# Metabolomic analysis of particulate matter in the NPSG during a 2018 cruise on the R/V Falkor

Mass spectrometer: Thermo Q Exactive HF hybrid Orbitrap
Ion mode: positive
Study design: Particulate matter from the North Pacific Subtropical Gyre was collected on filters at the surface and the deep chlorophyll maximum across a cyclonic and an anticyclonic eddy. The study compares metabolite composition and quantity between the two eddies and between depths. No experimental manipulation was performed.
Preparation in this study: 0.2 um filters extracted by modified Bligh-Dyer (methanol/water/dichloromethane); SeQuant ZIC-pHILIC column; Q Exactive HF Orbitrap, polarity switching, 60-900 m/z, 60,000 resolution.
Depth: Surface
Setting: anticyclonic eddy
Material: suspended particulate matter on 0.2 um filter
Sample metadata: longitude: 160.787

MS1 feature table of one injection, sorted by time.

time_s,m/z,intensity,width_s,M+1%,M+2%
447,76.103,6.2e4,12,-,-
447,242.880,6.1e4,22,-,-
447,240.123,4.4e4,9,-,-
447,243.958,4.4e4,11,-,-
447,200.092,4.4e4,11,-,-
448,77.110,2.1e5,18,-,-
448,331.175,4.9e4,27,-,-
448,143.107,4.5e4,5,-,-
449,204.965,1.6e5,32,-,-
449,181.127,9.7e4,24,-,-
449,185.956,4.7e4,22,-,-
452,154.072,9.0e4,13,-,-
452,144.085,5.1e4,9,-,-
452,187.954,4.8e4,12,-,-
452,142.123,4.6e4,27,-,-
452,94.547,3.5e5,3,-,-
452,102.034,3.4e5,6,-,-
452,163.033,3.4e5,4,-,-
452,185.920,2.6e5,8,-,-
452,224.948,2.1e5,26,-,-
452,184.886,2.1e5,4,-,-
452,183.922,1.9e5,28,-,-
452,226.946,1.9e5,30,-,-
452,182.888,1.8e5,5,-,-
452,73.077,1.7e5,6,-,-
452,167.922,1.4e5,25,-,-
452,225.021,1.4e5,4,-,-
452,313.000,1.1e5,22,-,-
452,113.071,6.4e4,67,-,-
452,228.804,5.7e4,18,-,-
452,101.026,5.0e4,6,-,-
452,103.087,4.0e4,6,-,-
453,152.082,4.9e4,41,-,-
454,228.982,1.2e5,34,-,-
454,225.079,8.0e4,17,-,-
454,101.108,5.6e4,13,-,-
454,260.186,5.0e4,25,-,-
454,93.041,4.8e4,21,-,-
455,87.056,5.1e4,51,-,-
456,246.097,1.7e5,21,-,-
456,228.159,5.3e4,38,-,-
456,422.238,5.2e4,13,-,-
456,410.239,5.1e4,24,-,-
456,147.081,4.9e4,11,-,-
456,173.117,4.7e4,6,-,-
456,404.228,4.4e4,12,-,-
456,366.249,4.1e4,6,-,-
457,198.089,2.8e5,16,-,-
457,337.205,5.5e4,35,-,-
457,378.249,5.2e4,21,-,-
457,247.167,5.0e4,27,-,-
457,169.069,4.8e4,11,-,-
457,227.091,4.6e4,17,-,-
457,119.069,4.5e4,11,-,-
457,83.086,4.1e4,8,-,-
458,257.102,4.8e4,20,-,-
458,106.066,4.7e4,19,-,-
458,292.212,4.5e4,7,-,-
458,223.097,4.3e4,9,-,-
459,136.076,6.8e4,73,-,-
459,139.086,4.9e4,11,-,-
459,221.117,4.3e4,10,-,-
460,187.144,6.8e4,166,-,-
460,187.108,6.3e4,18,-,-
460,303.155,6.0e4,11,-,-
460,142.086,5.8e4,54,-,-
460,157.097,5.4e4,12,-,-
460,225.123,5.4e4,34,-,-
460,357.099,5.0e4,9,-,-
460,183.113,4.8e4,9,-,-
460,172.181,4.6e4,6,-,-
460,344.207,4.6e4,19,-,-
460,310.186,4.3e4,25,-,-
461,146.081,1.8e5,70,-,-
461,392.264,5.2e4,6,-,-
461,182.045,5.0e4,8,-,-
461,450.270,4.8e4,8,-,-
461,214.107,4.7e4,5,-,-
461,145.986,4.6e4,10,-,-
461,116.118,4.3e4,5,-,-
461,143.107,4.3e4,6,-,-
461,140.004,4.2e4,7,-,-
462,183.029,1.1e5,70,-,-
462,218.102,5.0e4,8,-,-
463,142.052,1.9e5,114,-,-
463,220.118,7.6e4,130,-,-
463,177.058,6.5e4,16,-,-
463,101.026,5.0e4,19,-,-
463,102.128,7.8e4,167,-,-
463,152.074,7.7e4,20,-,-
463,127.112,5.2e4,30,-,-
463,88.040,5.0e4,10,-,-
463,422.275,4.1e4,5,-,-
465,240.123,4.5e4,13,-,-
466,165.051,8.9e4,92,-,-
466,134.081,8.0e4,35,-,-
466,199.042,5.3e4,31,-,-
466,119.069,5.2e4,18,-,-
466,264.181,5.1e4,23,-,-
466,285.030,4.6e4,10,-,-
